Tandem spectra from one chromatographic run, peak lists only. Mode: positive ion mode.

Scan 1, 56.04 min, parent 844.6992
> m=69.0705 h=2
> m=86.0969 h=12
> m=146.9821 h=11
> m=184.0742 h=3
> m=309.2042 h=6
> m=476.3151 h=10
> m=477.3180 h=6
> m=558.4854 h=100
> m=559.4868 h=17
> m=593.4552 h=12

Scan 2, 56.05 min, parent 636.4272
> m=95.0861 h=6
> m=250.2524 h=7
> m=262.2529 h=100
> m=263.2563 h=16
> m=280.2641 h=11
> m=328.1929 h=9
> m=354.2089 h=72
> m=355.2115 h=7
> m=372.2200 h=7
> m=560.4115 h=15

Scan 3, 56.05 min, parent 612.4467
> m=59.0499 h=8
> m=90.9772 h=9
> m=264.2685 h=97
> m=265.2718 h=13
> m=350.2175 h=16
> m=376.2325 h=14
> m=380.2264 h=15
> m=393.2471 h=8
> m=394.2429 h=100
> m=395.2472 h=11

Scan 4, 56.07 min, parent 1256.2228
> m=517.8536 h=23
> m=519.8514 h=42
> m=521.8489 h=32
> m=611.7751 h=30
> m=612.7772 h=18
> m=613.7735 h=100
> m=637.7552 h=29
> m=638.7540 h=20
> m=639.7524 h=100
> m=657.7631 h=52

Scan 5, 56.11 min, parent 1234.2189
> m=519.8517 h=38
> m=521.8495 h=38
> m=523.8480 h=23
> m=613.7723 h=40
> m=614.7731 h=32
> m=615.7711 h=97
> m=639.7517 h=36
> m=640.7534 h=35
> m=641.7493 h=100
> m=659.7603 h=50

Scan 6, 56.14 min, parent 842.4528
> m=86.0970 h=55
> m=163.0157 h=8
> m=184.0735 h=9
> m=251.9979 h=10
> m=295.9873 h=16
> m=417.2404 h=18
> m=476.3135 h=100
> m=477.3177 h=36
> m=478.3199 h=8
> m=558.4851 h=10

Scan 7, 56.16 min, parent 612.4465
> m=57.0707 h=4
> m=59.0498 h=4
> m=264.2686 h=100
> m=265.2721 h=10
> m=350.2180 h=9
> m=376.2325 h=14
> m=380.2260 h=16
> m=393.2489 h=8
> m=394.2432 h=94
> m=395.2464 h=10

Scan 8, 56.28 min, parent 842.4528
> m=86.0969 h=56
> m=163.0160 h=7
> m=251.9980 h=8
> m=295.9878 h=20
> m=417.2410 h=19
> m=418.2450 h=6
> m=476.3132 h=100
> m=477.3168 h=30
> m=478.3192 h=7
> m=558.4833 h=8

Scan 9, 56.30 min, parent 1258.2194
> m=519.8508 h=40
> m=521.8491 h=45
> m=523.8475 h=24
> m=613.7711 h=41
> m=614.7739 h=33
> m=615.7704 h=97
> m=639.7513 h=39
> m=640.7542 h=33
> m=641.7496 h=100
> m=659.7615 h=45

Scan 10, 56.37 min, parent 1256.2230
> m=517.8531 h=23
> m=519.8510 h=44
> m=521.8492 h=35
> m=611.7743 h=36
> m=612.7766 h=20
> m=613.7725 h=100
> m=637.7533 h=27
> m=638.7543 h=20
> m=639.7517 h=98
> m=657.7632 h=50

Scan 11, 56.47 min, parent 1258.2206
> m=519.8516 h=44
> m=521.8498 h=42
> m=523.8468 h=21
> m=613.7714 h=40
> m=614.7736 h=31
> m=615.7709 h=98
> m=639.7507 h=36
> m=640.7543 h=33
> m=641.7497 h=100
> m=659.7609 h=48

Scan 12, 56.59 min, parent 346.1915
> m=81.0704 h=6
> m=255.1563 h=9
> m=266.2479 h=10
> m=273.1675 h=6
> m=274.8721 h=7
> m=284.2581 h=100
> m=285.2614 h=27
> m=287.1457 h=6
> m=338.8016 h=7
> m=346.1917 h=36

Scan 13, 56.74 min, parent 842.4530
> m=86.0969 h=52
> m=163.0157 h=7
> m=184.0736 h=7
> m=251.9975 h=10
> m=293.9897 h=7
> m=295.9883 h=19
> m=417.2399 h=21
> m=476.3137 h=100
> m=477.3163 h=38
> m=478.3212 h=7

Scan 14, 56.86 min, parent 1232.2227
> m=517.8540 h=23
> m=519.8519 h=41
> m=521.8494 h=33
> m=611.7733 h=30
> m=612.7761 h=23
> m=613.7729 h=99
> m=637.7548 h=29
> m=638.7567 h=24
> m=639.7518 h=100
> m=657.7627 h=51

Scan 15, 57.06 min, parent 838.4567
> m=86.0970 h=44
> m=184.0739 h=9
> m=248.0027 h=15
> m=291.9922 h=23
> m=310.0023 h=9
> m=417.2397 h=18
> m=476.3138 h=100
> m=477.3177 h=13
> m=479.1540 h=7
> m=538.2260 h=6

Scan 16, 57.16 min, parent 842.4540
> m=86.0970 h=66
> m=163.0161 h=6
> m=184.0734 h=9
> m=251.9990 h=11
> m=295.9886 h=14
> m=417.2407 h=19
> m=476.3138 h=100
> m=477.3169 h=35
> m=478.3211 h=5
> m=483.1508 h=5

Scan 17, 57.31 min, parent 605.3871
> m=59.0497 h=1
> m=69.0703 h=1
> m=81.0702 h=1
> m=90.9767 h=2
> m=121.1008 h=1
> m=156.1399 h=1
> m=158.9645 h=1
> m=511.3516 h=1
> m=605.3874 h=100

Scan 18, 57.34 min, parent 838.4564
> m=86.0969 h=42
> m=163.0151 h=8
> m=248.0025 h=16
> m=291.9917 h=20
> m=310.0038 h=9
> m=417.2403 h=17
> m=476.3134 h=100
> m=477.3159 h=14
> m=479.1558 h=8
> m=538.2280 h=6

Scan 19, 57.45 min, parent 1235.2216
> m=521.8486 h=51
> m=523.8475 h=41
> m=615.7696 h=44
> m=616.7728 h=40
> m=617.7689 h=98
> m=641.7494 h=46
> m=642.7527 h=32
> m=643.7487 h=100
> m=659.7608 h=23
> m=661.7582 h=50

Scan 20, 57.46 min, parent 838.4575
> m=86.0969 h=38
> m=184.0736 h=6
> m=248.0020 h=12
> m=291.9922 h=21
> m=310.0024 h=7
> m=417.2403 h=15
> m=476.3135 h=100
> m=477.3162 h=12
> m=479.1539 h=8
> m=540.2423 h=6

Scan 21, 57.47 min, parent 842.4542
> m=86.0969 h=55
> m=163.0155 h=9
> m=184.0734 h=11
> m=251.9979 h=8
> m=295.9879 h=16
> m=313.9989 h=8
> m=417.2405 h=19
> m=476.3134 h=100
> m=477.3181 h=33
> m=478.3200 h=8

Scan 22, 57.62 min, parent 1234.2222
> m=519.8520 h=36
> m=521.8496 h=35
> m=523.8470 h=24
> m=613.7721 h=42
> m=614.7737 h=31
> m=615.7714 h=92
> m=639.7515 h=33
> m=640.7539 h=33
> m=641.7498 h=100
> m=659.7609 h=53

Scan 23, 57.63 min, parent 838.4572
> m=86.0969 h=45
> m=163.0157 h=7
> m=248.0021 h=14
> m=291.9916 h=18
> m=310.0029 h=8
> m=417.2412 h=19
> m=476.3135 h=100
> m=477.3170 h=11
> m=479.1521 h=7
> m=538.2299 h=6

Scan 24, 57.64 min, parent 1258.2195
> m=519.8526 h=35
> m=521.8483 h=47
> m=523.8456 h=25
> m=613.7716 h=46
> m=614.7733 h=28
> m=615.7714 h=97
> m=639.7514 h=37
> m=640.7520 h=34
> m=641.7497 h=100
> m=659.7603 h=51

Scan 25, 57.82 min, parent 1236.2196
> m=521.8489 h=51
> m=523.8473 h=46
> m=615.7702 h=49
> m=616.7718 h=43
> m=617.7693 h=100
> m=641.7495 h=46
> m=642.7491 h=40
> m=643.7472 h=95
> m=659.7617 h=19
> m=661.7606 h=51

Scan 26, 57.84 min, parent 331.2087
> m=98.9846 h=15
> m=240.8665 h=4
> m=258.8770 h=23
> m=268.2634 h=12
> m=269.2667 h=85
> m=270.2697 h=12
> m=284.8564 h=6
> m=302.8669 h=25
> m=303.8670 h=2
> m=331.2088 h=100

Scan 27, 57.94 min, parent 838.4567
> m=86.0969 h=44
> m=163.0158 h=8
> m=248.0018 h=19
> m=291.9918 h=25
> m=310.0029 h=9
> m=417.2405 h=19
> m=476.3136 h=100
> m=477.3177 h=16
> m=479.1554 h=7
> m=540.2386 h=7

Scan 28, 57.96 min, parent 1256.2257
> m=517.8517 h=22
> m=519.8513 h=39
> m=521.8502 h=31
> m=572.6726 h=18
> m=611.7731 h=30
> m=612.7743 h=21
> m=613.7731 h=94
> m=637.7548 h=31
> m=639.7520 h=100
> m=657.7631 h=49

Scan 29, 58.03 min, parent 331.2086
> m=98.9846 h=15
> m=240.8662 h=4
> m=258.8770 h=22
> m=268.2633 h=12
> m=269.2667 h=84
> m=270.2699 h=12
> m=284.8560 h=8
> m=302.8668 h=27
> m=303.8669 h=3
> m=331.2088 h=100

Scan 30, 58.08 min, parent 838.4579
> m=86.0969 h=42
> m=124.9998 h=4
> m=248.0027 h=11
> m=291.9922 h=22
> m=310.0030 h=9
> m=417.2392 h=18
> m=474.2981 h=4
> m=476.3136 h=100
> m=477.3156 h=12
> m=538.2253 h=6

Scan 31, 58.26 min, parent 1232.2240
> m=517.8538 h=21
> m=519.8514 h=36
> m=521.8491 h=35
> m=611.7736 h=27
> m=612.7769 h=21
> m=613.7729 h=95
> m=637.7545 h=29
> m=638.7561 h=22
> m=639.7518 h=100
> m=657.7632 h=48

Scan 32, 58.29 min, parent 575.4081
> m=59.0500 h=19
> m=90.9771 h=34
> m=95.0859 h=12
> m=159.0133 h=9
> m=270.8766 h=36
> m=290.2446 h=18
> m=302.8665 h=12
> m=356.8296 h=8
> m=529.3351 h=10
> m=575.4146 h=100

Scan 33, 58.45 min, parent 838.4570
> m=86.0971 h=39
> m=90.9772 h=12
> m=184.0732 h=10
> m=248.0023 h=10
> m=291.9909 h=24
> m=417.2406 h=13
> m=474.2982 h=6
> m=476.3134 h=100
> m=477.3169 h=13
> m=479.1536 h=5

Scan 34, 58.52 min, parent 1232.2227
> m=517.8532 h=23
> m=519.8511 h=44
> m=521.8488 h=29
> m=611.7731 h=32
> m=612.7770 h=19
> m=613.7733 h=92
> m=637.7551 h=31
> m=638.7564 h=22
> m=639.7520 h=100
> m=657.7624 h=46

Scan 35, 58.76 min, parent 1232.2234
> m=517.8527 h=19
> m=519.8508 h=38
> m=521.8499 h=31
> m=611.7742 h=29
> m=612.7789 h=21
> m=613.7729 h=93
> m=637.7555 h=24
> m=638.7569 h=22
> m=639.7520 h=100
> m=657.7624 h=47

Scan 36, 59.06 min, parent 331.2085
> m=98.9846 h=15
> m=240.8663 h=4
> m=258.8770 h=22
> m=259.8781 h=2
> m=268.2634 h=12
> m=269.2667 h=79
> m=270.2697 h=12
> m=284.8559 h=7
> m=302.8669 h=25
> m=331.2088 h=100

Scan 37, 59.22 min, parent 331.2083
> m=98.9846 h=17
> m=240.8659 h=5
> m=258.8771 h=24
> m=268.2634 h=13
> m=269.2668 h=86
> m=270.2698 h=13
> m=284.8563 h=8
> m=302.8668 h=29
> m=303.8669 h=3
> m=331.2089 h=100

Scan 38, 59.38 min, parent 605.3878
> m=80.9482 h=2
> m=90.9771 h=3
> m=128.9382 h=1
> m=321.1420 h=2
> m=339.1539 h=2
> m=358.7510 h=1
> m=362.7840 h=2
> m=366.7808 h=1
> m=405.1747 h=1
> m=605.3886 h=100

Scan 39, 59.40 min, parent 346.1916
> m=95.0861 h=6
> m=212.8706 h=6
> m=255.1571 h=8
> m=266.2478 h=10
> m=273.1678 h=6
> m=274.8720 h=8
> m=284.2584 h=100
> m=285.2620 h=26
> m=287.1467 h=6
> m=346.1924 h=36

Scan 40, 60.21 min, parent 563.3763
> m=366.7803 h=1
> m=563.3770 h=100

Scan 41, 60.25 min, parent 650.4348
> m=262.2533 h=15
> m=304.1621 h=18
> m=318.1784 h=29
> m=347.1917 h=32
> m=348.1883 h=100
> m=366.1991 h=36
> m=384.2086 h=16
> m=585.4245 h=13
> m=586.4189 h=55
> m=650.4269 h=24

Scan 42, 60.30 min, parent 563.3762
> m=366.7782 h=1
> m=563.3770 h=100

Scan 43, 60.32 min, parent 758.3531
> m=184.0733 h=100
> m=185.0768 h=15
> m=362.1868 h=5
> m=474.1168 h=15
> m=492.1291 h=10
> m=568.4075 h=20
> m=569.4106 h=7
> m=570.4031 h=18
> m=571.4078 h=7
> m=572.4022 h=17

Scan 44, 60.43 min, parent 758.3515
> m=86.0969 h=5
> m=184.0733 h=100
> m=185.0769 h=15
> m=474.1183 h=13
> m=492.1284 h=9
> m=568.4068 h=16
> m=569.4107 h=7
> m=570.4027 h=14
> m=571.4062 h=9
> m=572.4023 h=17

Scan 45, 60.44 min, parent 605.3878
> m=262.2527 h=20
> m=304.1615 h=10
> m=318.1774 h=13
> m=348.1885 h=37
> m=349.1927 h=11
> m=366.1974 h=14
> m=384.2087 h=9
> m=586.4218 h=17
> m=587.4203 h=13
> m=605.3874 h=100

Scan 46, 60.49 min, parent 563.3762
> m=366.7798 h=1
> m=563.3768 h=100

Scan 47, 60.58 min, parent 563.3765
> m=89.0601 h=1
> m=563.3774 h=100

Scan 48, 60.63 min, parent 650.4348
> m=262.2534 h=18
> m=304.1625 h=19
> m=318.1783 h=30
> m=347.1925 h=32
> m=348.1886 h=100
> m=366.1987 h=40
> m=382.1958 h=16
> m=384.2104 h=18
> m=585.4241 h=18
> m=586.4186 h=59

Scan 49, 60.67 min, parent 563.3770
> m=364.7812 h=1
> m=563.3770 h=100

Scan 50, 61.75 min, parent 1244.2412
> m=519.8517 h=45
> m=521.8486 h=40
> m=523.8483 h=25
> m=613.7708 h=41
> m=614.7746 h=35
> m=615.7712 h=93
> m=639.7511 h=36
> m=640.7540 h=34
> m=641.7499 h=100
> m=659.7604 h=45

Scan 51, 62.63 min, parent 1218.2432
> m=517.8535 h=22
> m=519.8521 h=38
> m=521.8497 h=30
> m=611.7737 h=27
> m=612.7769 h=20
> m=613.7729 h=91
> m=637.7536 h=26
> m=638.7554 h=22
> m=639.7519 h=100
> m=657.7628 h=46

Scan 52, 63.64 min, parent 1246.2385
> m=521.8492 h=58
> m=523.8467 h=45
> m=615.7702 h=55
> m=616.7719 h=44
> m=617.7698 h=99
> m=641.7496 h=49
> m=642.7502 h=45
> m=643.7477 h=100
> m=659.7612 h=24
> m=661.7606 h=43

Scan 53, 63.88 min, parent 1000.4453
> m=86.0970 h=27
> m=146.9818 h=54
> m=184.0729 h=4
> m=313.2740 h=11
> m=463.2216 h=5
> m=500.3130 h=5
> m=573.4888 h=13
> m=595.4697 h=100
> m=596.4722 h=15
> m=719.4627 h=10

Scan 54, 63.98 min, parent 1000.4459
> m=86.0970 h=29
> m=146.9817 h=59
> m=184.0736 h=3
> m=313.2738 h=12
> m=463.2215 h=5
> m=500.3142 h=4
> m=573.4868 h=13
> m=595.4698 h=100
> m=596.4727 h=16
> m=719.4629 h=10

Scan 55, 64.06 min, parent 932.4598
> m=86.0969 h=33
> m=146.9818 h=68
> m=313.2737 h=12
> m=463.2238 h=5
> m=500.3091 h=5
> m=573.4868 h=13
> m=595.4695 h=100
> m=596.4724 h=20
> m=719.4628 h=10
> m=720.4598 h=4

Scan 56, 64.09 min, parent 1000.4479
> m=86.0969 h=29
> m=146.9817 h=57
> m=313.2732 h=11
> m=463.2235 h=4
> m=500.3116 h=4
> m=573.4877 h=12
> m=578.7899 h=4
> m=595.4695 h=100
> m=596.4726 h=15
> m=719.4615 h=9

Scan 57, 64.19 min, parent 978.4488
> m=86.0969 h=35
> m=146.9818 h=100
> m=547.2664 h=16
> m=547.7656 h=21
> m=549.4875 h=24
> m=571.4698 h=37
> m=572.4727 h=19
> m=633.2758 h=15
> m=633.7755 h=23
> m=634.2750 h=17

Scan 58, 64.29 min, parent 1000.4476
> m=86.0969 h=35
> m=146.9817 h=61
> m=313.2737 h=13
> m=476.3124 h=12
> m=478.3276 h=7
> m=573.4869 h=14
> m=579.2960 h=6
> m=595.4695 h=100
> m=596.4717 h=16
> m=719.4621 h=11

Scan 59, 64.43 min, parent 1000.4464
> m=86.0969 h=39
> m=146.9817 h=65
> m=184.0735 h=7
> m=313.2731 h=11
> m=476.3134 h=17
> m=478.3273 h=11
> m=573.4865 h=12
> m=595.4694 h=100
> m=596.4718 h=17
> m=719.4612 h=9

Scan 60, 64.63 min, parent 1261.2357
> m=146.9817 h=26
> m=521.8500 h=40
> m=523.8480 h=36
> m=615.7711 h=42
> m=616.7723 h=35
> m=617.7689 h=73
> m=641.7492 h=45
> m=642.7504 h=37
> m=643.7483 h=100
> m=661.7581 h=38

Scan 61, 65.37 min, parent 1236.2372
> m=519.8516 h=34
> m=521.8495 h=33
> m=523.8480 h=23
> m=613.7726 h=36
> m=614.7743 h=27
> m=615.7709 h=92
> m=639.7524 h=33
> m=640.7535 h=28
> m=641.7499 h=100
> m=659.7607 h=47

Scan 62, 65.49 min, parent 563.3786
> m=57.0706 h=1
> m=59.0498 h=1
> m=86.0970 h=1
> m=95.0860 h=1
> m=236.2375 h=1
> m=285.2432 h=1
> m=286.2469 h=1
> m=311.2585 h=1
> m=312.2621 h=1
> m=563.3770 h=100

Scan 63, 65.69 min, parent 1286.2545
> m=519.8514 h=35
> m=521.8499 h=35
> m=523.8491 h=23
> m=613.7727 h=49
> m=614.7733 h=28
> m=615.7708 h=86
> m=639.7503 h=42
> m=640.7531 h=36
> m=641.7508 h=100
> m=659.7602 h=39

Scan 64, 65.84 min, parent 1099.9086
> m=86.0969 h=8
> m=90.9772 h=7
> m=146.9818 h=11
> m=184.0731 h=35
> m=288.9207 h=3
> m=476.3177 h=5
> m=560.5001 h=3
> m=561.4479 h=100
> m=562.4510 h=13
> m=621.4848 h=6

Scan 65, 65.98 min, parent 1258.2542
> m=517.8534 h=31
> m=519.8514 h=43
> m=609.7740 h=15
> m=611.7750 h=82
> m=613.7741 h=23
> m=635.7568 h=16
> m=636.7588 h=15
> m=637.7541 h=100
> m=639.7524 h=20
> m=655.7654 h=46

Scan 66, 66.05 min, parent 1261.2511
> m=519.8510 h=32
> m=521.8491 h=37
> m=523.8481 h=27
> m=613.7709 h=35
> m=614.7737 h=30
> m=615.7714 h=89
> m=639.7515 h=31
> m=640.7534 h=32
> m=641.7493 h=100
> m=659.7595 h=49

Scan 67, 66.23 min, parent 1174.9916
> m=86.0969 h=2
> m=146.9819 h=2
> m=184.0736 h=2
> m=301.2135 h=2
> m=311.2584 h=2
> m=586.5166 h=100
> m=587.5192 h=11
> m=611.4637 h=28
> m=612.4671 h=4

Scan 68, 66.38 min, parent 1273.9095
> m=611.4637 h=22
> m=612.4666 h=2
> m=685.4346 h=100
> m=686.4383 h=13

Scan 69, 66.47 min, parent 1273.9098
> m=611.4636 h=22
> m=612.4672 h=3
> m=685.4346 h=100
> m=686.4379 h=13

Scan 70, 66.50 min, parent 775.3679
> m=184.0732 h=8
> m=617.2367 h=8
> m=673.3008 h=11
> m=691.3101 h=13
> m=729.3624 h=11
> m=730.3811 h=51
> m=731.3789 h=100
> m=732.3810 h=15
> m=747.3728 h=6
> m=775.3680 h=41

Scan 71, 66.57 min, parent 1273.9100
> m=611.4636 h=20
> m=612.4673 h=2
> m=685.4345 h=100
> m=686.4382 h=13

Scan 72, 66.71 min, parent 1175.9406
> m=86.0967 h=5
> m=146.9817 h=5
> m=184.0736 h=8
> m=311.2583 h=4
> m=357.2408 h=1
> m=587.4638 h=29
> m=588.4653 h=4
> m=597.4827 h=1
> m=611.4643 h=100
> m=612.4675 h=13

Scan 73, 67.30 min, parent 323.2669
> m=59.0500 h=4
> m=232.8353 h=4
> m=250.8459 h=3
> m=262.2142 h=100
> m=263.2179 h=7
> m=264.2298 h=4
> m=294.8358 h=26
> m=295.8387 h=2
> m=308.2436 h=5
> m=323.2653 h=14

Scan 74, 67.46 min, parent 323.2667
> m=59.0499 h=5
> m=66.9551 h=3
> m=232.8351 h=5
> m=262.2142 h=100
> m=263.2177 h=7
> m=264.2299 h=4
> m=294.8361 h=24
> m=295.8371 h=3
> m=308.2441 h=5
> m=323.2656 h=16

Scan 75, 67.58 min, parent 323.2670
> m=59.0500 h=3
> m=232.8353 h=4
> m=250.8461 h=3
> m=262.2142 h=100
> m=263.2174 h=7
> m=264.2300 h=4
> m=294.8358 h=22
> m=295.8361 h=3
> m=308.2432 h=5
> m=323.2655 h=13

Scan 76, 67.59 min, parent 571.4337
> m=67.0473 h=1
> m=175.0731 h=3
> m=471.3446 h=30
> m=472.3479 h=5
> m=486.3682 h=100
> m=487.3719 h=17
> m=571.4332 h=7

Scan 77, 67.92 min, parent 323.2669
> m=59.0500 h=4
> m=232.8352 h=3
> m=250.8464 h=2
> m=262.2142 h=100
> m=263.2178 h=9
> m=264.2295 h=4
> m=294.8359 h=21
> m=295.8375 h=3
> m=308.2434 h=5
> m=323.2661 h=17

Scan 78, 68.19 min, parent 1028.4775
> m=86.0969 h=39
> m=90.9769 h=5
> m=146.9817 h=100
> m=184.0735 h=6
> m=491.2499 h=5
> m=601.5191 h=26
> m=602.5211 h=5
> m=623.5006 h=97
> m=624.5043 h=21
> m=747.4974 h=10

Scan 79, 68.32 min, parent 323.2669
> m=59.0499 h=3
> m=232.8349 h=3
> m=250.8827 h=3
> m=262.2142 h=100
> m=263.2176 h=8
> m=264.2298 h=4
> m=294.8361 h=19
> m=295.8374 h=3
> m=308.2440 h=5
> m=323.2657 h=14

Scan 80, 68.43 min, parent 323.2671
> m=59.0500 h=3
> m=82.0268 h=2
> m=232.8354 h=3
> m=262.2141 h=100
> m=263.2174 h=8
> m=264.2303 h=3
> m=294.8359 h=20
> m=295.8362 h=3
> m=308.2435 h=5
> m=323.2656 h=14

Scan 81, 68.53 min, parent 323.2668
> m=59.0500 h=3
> m=82.0270 h=2
> m=232.8362 h=3
> m=250.8817 h=2
> m=262.2141 h=100
> m=263.2177 h=8
> m=264.2295 h=4
> m=294.8358 h=17
> m=308.2435 h=5
> m=323.2656 h=15

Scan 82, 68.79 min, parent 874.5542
> m=71.0733 h=4
> m=86.0970 h=40
> m=90.9771 h=9
> m=146.9817 h=77
> m=491.2510 h=4
> m=601.5176 h=15
> m=623.5004 h=100
> m=624.5055 h=17
> m=747.4926 h=13
> m=806.5645 h=5

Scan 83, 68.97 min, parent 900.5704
> m=86.0970 h=41
> m=90.9774 h=11
> m=146.9818 h=75
> m=184.0736 h=6
> m=226.9515 h=4
> m=310.0546 h=6
> m=627.5368 h=14
> m=649.5168 h=100
> m=650.5193 h=24
> m=773.5135 h=12

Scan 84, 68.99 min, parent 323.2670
> m=59.0499 h=3
> m=82.0269 h=2
> m=232.8356 h=3
> m=250.8827 h=2
> m=262.2142 h=100
> m=263.2176 h=7
> m=264.2294 h=4
> m=294.8361 h=13
> m=308.2435 h=4
> m=323.2662 h=14

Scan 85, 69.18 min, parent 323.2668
> m=59.0500 h=3
> m=66.9339 h=2
> m=82.0269 h=2
> m=220.8830 h=2
> m=262.2141 h=100
> m=263.2175 h=8
> m=264.2293 h=4
> m=294.8360 h=13
> m=308.2430 h=5
> m=323.2658 h=15

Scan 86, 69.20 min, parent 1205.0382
> m=86.0971 h=2
> m=146.9818 h=2
> m=184.0735 h=2
> m=613.4799 h=24
> m=614.5506 h=100
> m=615.5530 h=11

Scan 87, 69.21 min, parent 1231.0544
> m=86.0967 h=2
> m=146.9819 h=4
> m=184.0742 h=1
> m=311.2597 h=2
> m=385.2692 h=2
> m=613.4812 h=5
> m=614.5491 h=100
> m=615.5521 h=13
> m=639.4959 h=31
> m=640.4974 h=10

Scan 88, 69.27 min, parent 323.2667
> m=59.0492 h=3
> m=232.8360 h=2
> m=250.8829 h=2
> m=262.2141 h=100
> m=263.2175 h=8
> m=264.2294 h=4
> m=294.8359 h=15
> m=294.8728 h=2
> m=308.2432 h=4
> m=323.2664 h=14

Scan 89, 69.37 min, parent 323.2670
> m=59.0499 h=3
> m=82.0270 h=2
> m=220.8836 h=2
> m=250.8827 h=2
> m=262.2141 h=100
> m=263.2175 h=8
> m=264.2292 h=4
> m=294.8361 h=11
> m=308.2434 h=4
> m=323.2658 h=14

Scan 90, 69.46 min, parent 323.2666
> m=59.0499 h=3
> m=220.8839 h=2
> m=232.8362 h=2
> m=262.2141 h=100
> m=263.2178 h=8
> m=264.2295 h=4
> m=294.8364 h=11
> m=294.8727 h=2
> m=308.2430 h=5
> m=323.2658 h=14

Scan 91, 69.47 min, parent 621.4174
> m=59.0499 h=4
> m=90.9772 h=3
> m=307.1345 h=3
> m=309.1507 h=13
> m=327.1615 h=18
> m=328.1647 h=1
> m=329.1770 h=2
> m=347.1866 h=2
> m=385.2027 h=2
> m=621.4182 h=100

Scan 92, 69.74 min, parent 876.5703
> m=86.0970 h=38
> m=146.9818 h=94
> m=313.2737 h=8
> m=493.2705 h=4
> m=603.5347 h=24
> m=604.5380 h=4
> m=625.5162 h=100
> m=626.5198 h=16
> m=749.5085 h=16
> m=808.5806 h=6

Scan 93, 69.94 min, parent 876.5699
> m=86.0971 h=35
> m=146.9818 h=97
> m=313.2738 h=9
> m=493.2702 h=5
> m=603.5353 h=24
> m=604.5383 h=5
> m=625.5164 h=100
> m=626.5209 h=19
> m=749.5087 h=17
> m=808.5806 h=7

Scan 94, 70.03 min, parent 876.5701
> m=86.0970 h=34
> m=90.9771 h=4
> m=146.9818 h=92
> m=313.2732 h=8
> m=603.5344 h=22
> m=604.5373 h=4
> m=625.5161 h=100
> m=626.5195 h=16
> m=749.5093 h=17
> m=808.5820 h=6

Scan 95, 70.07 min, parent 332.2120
> m=98.9846 h=4
> m=260.8745 h=6
> m=268.2635 h=4
> m=269.2668 h=9
> m=270.2699 h=34
> m=271.2729 h=3
> m=286.8534 h=2
> m=303.8678 h=2
> m=304.8649 h=6
> m=332.2123 h=100

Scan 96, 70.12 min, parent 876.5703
> m=86.0970 h=34
> m=90.9773 h=5
> m=146.9818 h=88
> m=313.2742 h=8
> m=603.5352 h=22
> m=625.5164 h=100
> m=626.5198 h=19
> m=749.5090 h=17
> m=750.5117 h=4
> m=808.5874 h=6

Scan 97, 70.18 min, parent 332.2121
> m=98.9845 h=4
> m=260.8746 h=5
> m=268.2634 h=4
> m=269.2667 h=9
> m=270.2697 h=34
> m=271.2729 h=3
> m=286.8549 h=2
> m=303.8664 h=2
> m=304.8646 h=6
> m=332.2122 h=100

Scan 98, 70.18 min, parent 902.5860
> m=86.0970 h=36
> m=90.9771 h=9
> m=146.9818 h=99
> m=339.2903 h=6
> m=629.5513 h=20
> m=630.5529 h=5
> m=651.5317 h=100
> m=652.5364 h=23
> m=775.5232 h=13
> m=834.5971 h=7

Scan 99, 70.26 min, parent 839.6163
> m=59.0500 h=6
> m=86.0971 h=7
> m=90.9774 h=3
> m=146.9819 h=5
> m=158.9641 h=1
> m=184.0733 h=21
> m=185.0775 h=3
> m=226.9527 h=4
> m=288.9230 h=1
> m=839.6165 h=100

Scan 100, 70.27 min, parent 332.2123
> m=98.9846 h=4
> m=259.8782 h=2
> m=260.8749 h=4
> m=268.2635 h=4
> m=269.2669 h=9
> m=270.2699 h=32
> m=271.2724 h=3
> m=303.8663 h=2
> m=304.8647 h=5
> m=332.2123 h=100

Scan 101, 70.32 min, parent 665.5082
> m=59.0499 h=7
> m=80.9483 h=3
> m=90.9772 h=11
> m=130.0029 h=23
> m=148.0134 h=100
> m=158.9644 h=3
> m=540.4754 h=59
> m=541.4791 h=10
> m=558.4860 h=76
> m=559.4893 h=14

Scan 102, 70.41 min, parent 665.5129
> m=90.9771 h=8
> m=130.0030 h=15
> m=148.0134 h=73
> m=357.2388 h=11
> m=365.3060 h=8
> m=387.2884 h=7
> m=540.4752 h=39
> m=558.4859 h=53
> m=559.4878 h=9
> m=665.5150 h=100

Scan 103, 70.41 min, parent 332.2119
> m=98.9845 h=4
> m=260.8747 h=4
> m=268.2634 h=5
> m=269.2666 h=10
> m=270.2697 h=34
> m=271.2728 h=3
> m=304.8646 h=4
> m=332.2121 h=100

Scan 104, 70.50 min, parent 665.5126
> m=59.0499 h=8
> m=90.9771 h=11
> m=130.0029 h=25
> m=148.0133 h=100
> m=357.2386 h=6
> m=540.4752 h=65
> m=541.4811 h=9
> m=558.4860 h=80
> m=559.4880 h=13
> m=665.5191 h=79

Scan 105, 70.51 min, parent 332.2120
> m=98.9846 h=4
> m=260.8745 h=3
> m=268.2634 h=4
> m=269.2668 h=10
> m=270.2699 h=35
> m=271.2727 h=4
> m=304.8648 h=3
> m=332.2124 h=100

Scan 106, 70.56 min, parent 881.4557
> m=86.0969 h=6
> m=90.9772 h=4
> m=272.9817 h=10
> m=274.9802 h=9
> m=348.9899 h=9
> m=350.9874 h=40
> m=553.4595 h=100
> m=554.4620 h=38
> m=555.4651 h=6
> m=687.4723 h=4

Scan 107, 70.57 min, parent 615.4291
> m=59.0500 h=11
> m=82.9452 h=4
> m=90.9771 h=6
> m=317.1408 h=5
> m=335.1530 h=59
> m=336.1577 h=4
> m=353.1636 h=26
> m=511.3759 h=8
> m=585.4503 h=12
> m=615.4268 h=100

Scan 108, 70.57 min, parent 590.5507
> m=57.0705 h=2
> m=59.0496 h=5
> m=59.0612 h=28
> m=60.0564 h=12
> m=60.0816 h=100
> m=80.9481 h=5
> m=90.9773 h=11
> m=158.9635 h=2
> m=545.3631 h=3
> m=590.5593 h=2

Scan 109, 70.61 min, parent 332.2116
> m=90.9772 h=2
> m=98.9846 h=4
> m=260.8747 h=2
> m=268.2635 h=4
> m=269.2669 h=8
> m=270.2698 h=34
> m=271.2726 h=3
> m=304.8648 h=3
> m=332.2123 h=100

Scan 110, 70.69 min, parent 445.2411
> m=73.0475 h=7
> m=90.9772 h=33
> m=91.0579 h=40
> m=149.0444 h=7
> m=167.0555 h=19
> m=220.9338 h=8
> m=345.1883 h=100
> m=346.1916 h=8
> m=359.0287 h=43
> m=360.0300 h=8

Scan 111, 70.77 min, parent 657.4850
> m=57.0343 h=5
> m=59.0500 h=50
> m=90.9771 h=40
> m=101.0602 h=15
> m=158.9643 h=17
> m=226.9508 h=19
> m=268.2634 h=100
> m=329.3163 h=34
> m=500.4812 h=9
> m=514.4941 h=5

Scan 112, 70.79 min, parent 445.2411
> m=73.0473 h=9
> m=90.9771 h=34
> m=91.0579 h=39
> m=167.0554 h=20
> m=220.9343 h=7
> m=225.0425 h=7
> m=345.1883 h=100
> m=346.1937 h=7
> m=359.0281 h=42
> m=360.0285 h=8

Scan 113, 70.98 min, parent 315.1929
> m=66.9682 h=5
> m=90.9772 h=100
> m=240.2319 h=6
> m=254.2098 h=96
> m=254.2462 h=51
> m=255.1549 h=5
> m=255.2140 h=6
> m=256.8781 h=7
> m=269.2667 h=27
> m=300.8683 h=8

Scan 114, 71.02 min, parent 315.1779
> m=90.9772 h=22
> m=240.2319 h=2
> m=254.2099 h=24
> m=254.2462 h=12
> m=255.1554 h=1
> m=255.2151 h=2
> m=256.8781 h=2
> m=269.2667 h=7
> m=300.8686 h=1
> m=315.1764 h=100

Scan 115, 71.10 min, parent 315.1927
> m=90.9772 h=84
> m=218.1890 h=4
> m=240.2315 h=7
> m=254.2098 h=100
> m=254.2461 h=53
> m=255.1563 h=6
> m=255.2137 h=5
> m=256.8798 h=6
> m=269.2666 h=28
> m=300.8687 h=5

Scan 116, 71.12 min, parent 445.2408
> m=73.0475 h=10
> m=90.9772 h=30
> m=91.0579 h=40
> m=167.0555 h=22
> m=225.0425 h=6
> m=342.9964 h=7
> m=345.1882 h=100
> m=346.1917 h=8
> m=359.0285 h=46
> m=360.0289 h=11

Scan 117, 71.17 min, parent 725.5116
> m=59.0500 h=18
> m=90.9771 h=22
> m=271.0941 h=32
> m=664.4856 h=19
> m=665.4911 h=27
> m=679.4675 h=35
> m=694.4931 h=45
> m=695.4999 h=100
> m=696.5059 h=19
> m=725.5076 h=45

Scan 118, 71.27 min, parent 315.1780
> m=90.9771 h=15
> m=102.9480 h=1
> m=163.0052 h=1
> m=240.2304 h=1
> m=254.2098 h=22
> m=254.2462 h=12
> m=255.1575 h=1
> m=255.2147 h=2
> m=269.2667 h=8
> m=315.1763 h=100

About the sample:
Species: Bathymodiolus azoricus
MS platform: Q Exactive
Study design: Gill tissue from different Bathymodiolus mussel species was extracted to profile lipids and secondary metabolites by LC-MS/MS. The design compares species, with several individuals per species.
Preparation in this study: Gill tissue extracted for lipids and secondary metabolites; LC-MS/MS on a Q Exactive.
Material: gill tissue
Project: Bathymodiolus comp
Tags: metabolomics
